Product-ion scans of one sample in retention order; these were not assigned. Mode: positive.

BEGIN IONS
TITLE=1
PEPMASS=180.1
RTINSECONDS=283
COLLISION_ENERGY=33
123.0 2
132.0 25
133.0 98
134.0 97
135.0 19
137.0 2
146.9 2
148.0 7
151.0 6
152.0 3
161.1 10
162.2 18
163.1 100
180.0 3
END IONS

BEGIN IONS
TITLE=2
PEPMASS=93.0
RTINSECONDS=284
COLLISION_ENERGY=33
60.8 33
92.9 100
END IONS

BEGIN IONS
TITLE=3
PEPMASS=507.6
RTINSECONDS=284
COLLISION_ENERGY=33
201.0 2
203.0 16
309.3 10
310.2 1
311.5 1
327.4 100
328.4 15
329.3 28
330.3 4
460.2 2
461.5 3
489.5 23
490.4 5
END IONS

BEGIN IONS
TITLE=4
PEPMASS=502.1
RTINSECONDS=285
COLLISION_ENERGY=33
163.2 4
207.2 6
229.1 5
259.2 7
269.4 34
286.5 7
287.3 100
304.7 7
305.5 10
431.3 5
449.3 10
467.2 10
482.7 6
484.3 5
END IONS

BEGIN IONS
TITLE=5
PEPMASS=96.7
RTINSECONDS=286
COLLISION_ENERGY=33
54.9 1
96.9 100
END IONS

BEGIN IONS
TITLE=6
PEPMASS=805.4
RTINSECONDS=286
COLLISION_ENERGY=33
325.4 2
458.5 1
487.4 2
490.4 3
519.4 1
611.3 73
641.4 2
643.4 97
737.5 1
745.5 1
755.6 1
771.5 3
772.5 12
773.4 100
END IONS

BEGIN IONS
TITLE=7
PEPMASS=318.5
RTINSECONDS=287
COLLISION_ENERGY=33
256.3 100
257.5 16
300.5 10
301.5 3
END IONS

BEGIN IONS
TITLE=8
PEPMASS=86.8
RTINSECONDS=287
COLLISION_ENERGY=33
69.0 1
86.9 100
END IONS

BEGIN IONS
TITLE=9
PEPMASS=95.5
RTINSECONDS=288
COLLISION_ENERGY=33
95.0 49
95.8 100
END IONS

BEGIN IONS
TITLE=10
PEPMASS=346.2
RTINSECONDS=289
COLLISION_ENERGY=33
155.2 3
172.9 9
195.2 15
212.3 5
213.0 100
235.3 3
257.3 3
275.2 58
293.2 66
311.0 40
327.3 2
328.3 2
END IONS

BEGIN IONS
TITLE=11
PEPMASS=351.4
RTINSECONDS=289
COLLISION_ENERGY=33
195.0 2
235.2 31
236.3 4
253.1 13
254.1 2
281.1 46
282.2 4
315.2 8
316.4 1
333.3 100
334.4 18
END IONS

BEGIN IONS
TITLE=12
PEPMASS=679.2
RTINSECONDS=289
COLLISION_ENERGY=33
235.2 3
252.9 3
315.3 5
333.4 11
351.3 100
514.5 3
515.7 4
516.5 6
517.8 5
518.6 3
563.3 5
643.5 3
661.0 2
661.6 9
END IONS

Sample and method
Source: Nicotiana tabacum
Strain: White Burley
Method: LC-MS positive ion mode, Thermo LTQ
Material: leaf
Data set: M-CMV infected Nicotiana tabacum
Accession: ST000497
